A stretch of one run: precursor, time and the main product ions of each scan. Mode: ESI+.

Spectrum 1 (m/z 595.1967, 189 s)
595.2029: 100%
560.4738: 49%
59.0633: 27%
578.4770: 26%
401.1901: 24%
542.4602: 13%
238.9958: 12%
578.5111: 10%
577.4806: 10%
541.4637: 8%
535.2517: 8%
414.9531: 7%
321.2068: 7%
559.4841: 7%
542.4372: 5%
524.4402: 5%
390.9845: 4%
533.1558: 3%
559.4667: 3%
165.1272: 3%
441.1630: 2%
401.2285: 2%
280.2416: 2%
267.1784: 2%
535.2109: 1%
420.3945: 1%

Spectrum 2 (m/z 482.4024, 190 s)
482.4012: 100%
283.1730: 75%
465.3890: 25%
133.0867: 13%
89.0615: 12%
177.1115: 12%
447.3829: 9%
465.3688: 8%
283.0461: 6%
341.3147: 4%
195.0378: 3%
184.0739: 3%
177.1361: 3%
480.8892: 2%

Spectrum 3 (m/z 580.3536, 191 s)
195.0353: 100%
580.3537: 22%
116.9691: 10%
562.4948: 2%

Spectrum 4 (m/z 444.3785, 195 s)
324.2275: 100%
310.2141: 50%
323.2280: 32%
384.2453: 26%
309.2108: 22%
444.3723: 21%
100.1124: 17%
59.0633: 13%
342.2432: 12%
341.2443: 11%
383.2448: 8%
325.2316: 6%
323.2166: 4%
402.2549: 2%

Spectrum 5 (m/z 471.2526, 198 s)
471.2507: 100%
328.2918: 90%
436.2852: 54%
454.2913: 16%
327.2915: 14%
411.0260: 4%
127.0178: 3%
454.3188: 3%
327.2559: 3%
272.2751: 2%

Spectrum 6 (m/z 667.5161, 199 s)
667.5126: 100%
323.2241: 46%
607.4933: 37%
309.2097: 19%
341.2318: 10%
383.2436: 8%
625.5111: 4%
327.2195: 3%
665.3832: 1%
382.2537: 1%
365.2319: 1%

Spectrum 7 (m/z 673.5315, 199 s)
329.2410: 100%
673.5286: 46%
367.2788: 14%
613.4963: 5%
548.0080: 4%
315.2265: 4%
389.2564: 3%
631.5136: 3%
389.2739: 2%

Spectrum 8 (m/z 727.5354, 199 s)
667.5125: 100%
443.2633: 22%
323.2258: 20%
607.4915: 15%
309.2080: 13%
727.5350: 10%
383.2463: 9%
327.2182: 5%
341.2375: 3%

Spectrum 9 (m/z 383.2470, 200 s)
323.2244: 100%
341.2360: 18%
383.2524: 14%
309.2076: 2%
324.2293: 2%

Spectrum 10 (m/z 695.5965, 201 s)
351.3089: 100%
695.5934: 29%
411.0446: 21%
580.5410: 14%
217.0165: 9%
59.0626: 5%
635.4945: 4%
635.4760: 4%
350.3039: 4%
329.2404: 3%
693.3781: 3%
677.4513: 3%
411.0711: 2%

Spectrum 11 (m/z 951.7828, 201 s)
667.5129: 100%
951.7872: 22%
607.4954: 10%
891.7640: 9%
323.2253: 6%
383.2457: 3%
309.2057: 3%

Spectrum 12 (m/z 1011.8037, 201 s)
667.5119: 100%
1011.8035: 74%
727.5255: 14%
951.7915: 4%
309.2090: 4%
653.4949: 3%
383.2434: 3%
951.8239: 2%
951.6891: 2%
635.4893: 2%
668.5171: 2%

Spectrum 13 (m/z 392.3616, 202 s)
59.0626: 100%
351.3091: 93%
149.0219: 85%
234.1989: 65%
150.0264: 55%
113.0617: 21%
320.9016: 16%
351.3317: 13%
197.0465: 13%
168.0360: 12%
167.0349: 12%
271.9409: 11%
121.0293: 10%
206.2094: 10%
113.1309: 7%
334.2050: 4%
205.2054: 3%

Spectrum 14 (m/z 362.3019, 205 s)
327.2881: 100%
345.2989: 57%
253.2523: 33%
271.2664: 7%
95.0860: 5%
71.0875: 5%
123.1152: 4%
85.1025: 4%
57.0729: 4%
137.1350: 3%
109.1028: 2%
97.1071: 2%

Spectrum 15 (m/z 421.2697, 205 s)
169.0261: 100%
326.0374: 41%
256.9996: 40%
321.1351: 27%
256.9638: 24%
113.0008: 23%
275.0071: 18%
338.9661: 16%
214.9509: 14%
259.0676: 14%
198.9594: 12%
298.0017: 11%
195.0362: 9%
421.2662: 9%
97.1049: 9%
59.0611: 5%

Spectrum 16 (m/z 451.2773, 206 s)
416.3446: 100%
342.3089: 37%
434.3538: 18%
341.3071: 8%
268.2732: 4%
415.3382: 3%
267.2687: 3%

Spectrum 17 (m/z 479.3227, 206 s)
479.3190: 100%
59.0634: 64%
195.0349: 19%
196.0447: 6%
416.9423: 6%
390.7796: 3%

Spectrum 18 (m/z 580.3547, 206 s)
195.0345: 100%
100.1150: 7%
116.9686: 6%

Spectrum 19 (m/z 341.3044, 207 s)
341.3049: 100%
59.0632: 24%
323.2223: 14%
152.0624: 11%
229.0424: 8%
259.0612: 7%
165.0718: 6%
171.0529: 4%
57.0359: 4%
233.0331: 3%
228.0972: 3%
215.1895: 3%
71.0895: 3%
123.1154: 3%
166.0762: 2%
91.0533: 2%
69.0721: 2%
99.1228: 2%
215.0198: 2%
167.0826: 1%
91.0603: 1%
151.0585: 1%
57.0704: 1%

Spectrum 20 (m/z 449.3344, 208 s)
414.3286: 100%
59.0629: 83%
449.3384: 78%
432.3391: 33%
367.2873: 24%
389.2397: 22%
238.9596: 15%
195.0318: 11%
432.3165: 8%
196.0358: 7%
389.2787: 5%
255.0060: 4%
255.1616: 4%
254.9934: 3%
129.0547: 3%
432.3634: 3%

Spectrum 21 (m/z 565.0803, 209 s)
371.0540: 100%
195.0361: 26%
329.0093: 12%
509.1866: 11%
565.0837: 7%
310.9977: 5%
268.9523: 5%
453.1254: 5%
223.0530: 4%
116.9710: 3%
353.0525: 3%

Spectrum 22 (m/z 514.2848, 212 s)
514.2861: 100%
219.1736: 66%
296.1211: 48%
203.1431: 6%
419.3527: 5%
253.0770: 3%
317.3177: 2%
417.3680: 2%
497.3226: 2%

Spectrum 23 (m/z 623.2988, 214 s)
623.2962: 100%
371.0558: 15%
59.0622: 11%
561.2670: 3%
429.1038: 2%
310.9904: 2%
565.0934: 1%
429.0092: 1%
578.9822: 1%
195.0345: 1%
232.9865: 1%
469.2141: 1%
382.3001: 1%
519.2025: 1%
487.1458: 1%
429.2080: 1%

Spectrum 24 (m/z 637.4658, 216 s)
637.4636: 100%
581.2430: 27%
628.9529: 15%
525.1669: 8%
503.2745: 8%
133.0865: 6%
393.0880: 5%
177.1106: 4%
502.7938: 4%
341.3321: 4%
279.1592: 4%
457.2818: 3%
517.2493: 3%
525.1962: 3%
443.2471: 3%
601.4177: 3%
384.3062: 3%
221.1422: 3%
279.0917: 3%
59.0639: 2%
337.0209: 2%
397.2598: 2%
619.2746: 2%
579.4151: 2%
533.3402: 2%
501.2917: 2%
89.0592: 2%
581.2682: 2%
576.4235: 2%
279.1040: 2%
425.6967: 2%
629.4540: 2%
401.1959: 1%
377.8069: 1%
337.0367: 1%
336.2988: 1%

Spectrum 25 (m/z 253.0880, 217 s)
195.0361: 100%
116.9680: 63%
59.0632: 41%
253.0898: 10%
134.9789: 5%
114.9541: 3%
152.9887: 3%
88.9380: 2%

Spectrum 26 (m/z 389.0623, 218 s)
195.0360: 100%
116.9680: 27%
371.0545: 21%
389.0641: 7%
134.9786: 4%

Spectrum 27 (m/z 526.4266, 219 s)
526.4255: 100%
327.2043: 35%
133.0896: 19%
509.1731: 18%
217.0182: 13%
89.0624: 8%
509.4084: 7%
239.1414: 5%
381.2972: 5%
466.2603: 4%
217.0038: 3%
466.2755: 2%
195.0384: 1%
177.1122: 1%

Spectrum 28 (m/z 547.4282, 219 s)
547.4256: 100%
59.0633: 16%
427.0134: 14%
513.3510: 10%
253.0908: 6%
426.9948: 5%
59.0714: 5%
487.0424: 5%
232.9855: 3%
217.0186: 2%
445.0406: 2%
353.2351: 1%
148.8913: 1%
530.3706: 1%

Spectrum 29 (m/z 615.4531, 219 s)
615.4557: 100%
555.2513: 51%
481.2117: 28%
606.9334: 26%
421.1825: 16%
555.2929: 14%
177.1120: 10%
453.3186: 9%
133.0876: 7%
490.0590: 6%
281.2422: 6%
195.0359: 6%
199.1228: 5%
421.2311: 4%
557.4095: 3%
499.2277: 3%
89.0601: 2%
73.0686: 2%
580.3748: 2%
221.1422: 1%

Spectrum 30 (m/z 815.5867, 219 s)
457.2829: 100%
815.5875: 90%
755.5679: 29%
323.2258: 27%
397.2597: 11%
681.5389: 10%
663.5191: 9%
415.2768: 7%
341.2347: 7%
475.2921: 3%
757.5446: 3%

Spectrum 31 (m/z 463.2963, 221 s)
381.2958: 100%
463.2896: 24%
403.2783: 24%
104.9919: 13%
329.2371: 7%
342.0113: 5%
341.0246: 2%

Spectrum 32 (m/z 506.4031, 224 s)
397.3282: 100%
471.3634: 73%
341.3042: 56%
489.3774: 34%
506.4010: 31%
359.3137: 29%
187.0956: 11%
267.2700: 10%
355.2833: 10%
285.2726: 5%
471.2323: 4%
113.0599: 4%
153.1699: 3%
473.9124: 3%
57.0382: 2%
85.0304: 2%
95.0852: 2%

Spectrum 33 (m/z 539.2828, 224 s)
479.2600: 100%
539.2762: 26%
405.2242: 12%
405.2354: 8%
381.3026: 4%
213.0108: 3%
281.0508: 2%

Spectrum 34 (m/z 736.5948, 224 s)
378.2882: 100%
557.4413: 98%
360.3179: 60%
342.3069: 44%
359.3140: 41%
361.3194: 39%
377.3448: 38%
341.3037: 30%
343.3092: 27%
378.3464: 23%
376.3414: 20%
736.5924: 17%
268.2707: 7%
267.2679: 7%
415.2726: 6%
323.2238: 6%
245.1584: 6%
557.9439: 5%
378.7894: 2%
269.2725: 2%

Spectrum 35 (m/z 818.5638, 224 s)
818.5599: 100%
460.2567: 68%
323.2246: 14%
397.2587: 5%
755.5636: 5%
341.2357: 3%
478.2684: 3%
681.5254: 2%
663.5178: 2%
756.5690: 2%

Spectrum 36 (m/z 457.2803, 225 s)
323.2251: 100%
457.2797: 79%
341.2347: 13%
397.2600: 11%

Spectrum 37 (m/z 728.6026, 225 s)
549.4531: 100%
370.2993: 48%
728.6110: 23%
370.1964: 22%
399.2892: 15%
307.2432: 13%
341.3065: 11%
237.1669: 10%
399.3146: 10%
381.2924: 7%
549.4120: 4%
549.4792: 4%

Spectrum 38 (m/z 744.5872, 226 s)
709.5960: 100%
381.3009: 67%
565.4283: 53%
442.3451: 34%
564.9257: 29%
443.3371: 22%
386.2810: 22%
430.2470: 22%
443.3615: 16%
385.7806: 16%
342.3048: 15%
338.1966: 15%
184.0736: 14%
267.2632: 10%
441.3393: 10%
384.3045: 10%
341.3015: 9%
504.2778: 8%
383.3010: 8%
157.0653: 8%
382.3042: 7%
727.6079: 7%
383.3220: 7%
431.2536: 4%
412.2307: 4%
609.5441: 4%
609.5639: 4%
564.9479: 3%
386.3122: 3%
727.6434: 3%
608.5637: 3%
263.2384: 3%
564.9049: 3%

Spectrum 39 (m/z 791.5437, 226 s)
791.5425: 100%
755.5636: 30%
681.5289: 19%
323.2266: 14%
663.5206: 13%
397.2630: 9%
433.2368: 9%
415.2731: 9%
341.2376: 3%
489.3072: 2%
379.2530: 1%
607.4907: 1%
760.0619: 1%

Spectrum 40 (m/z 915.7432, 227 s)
557.4420: 100%
378.2886: 54%
736.5959: 23%
557.9413: 5%
915.7422: 3%

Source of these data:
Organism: Homo sapiens
Run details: clinical group: bipolar disorder (type I); material: fasted plasma; method: positive mode QTOF
Data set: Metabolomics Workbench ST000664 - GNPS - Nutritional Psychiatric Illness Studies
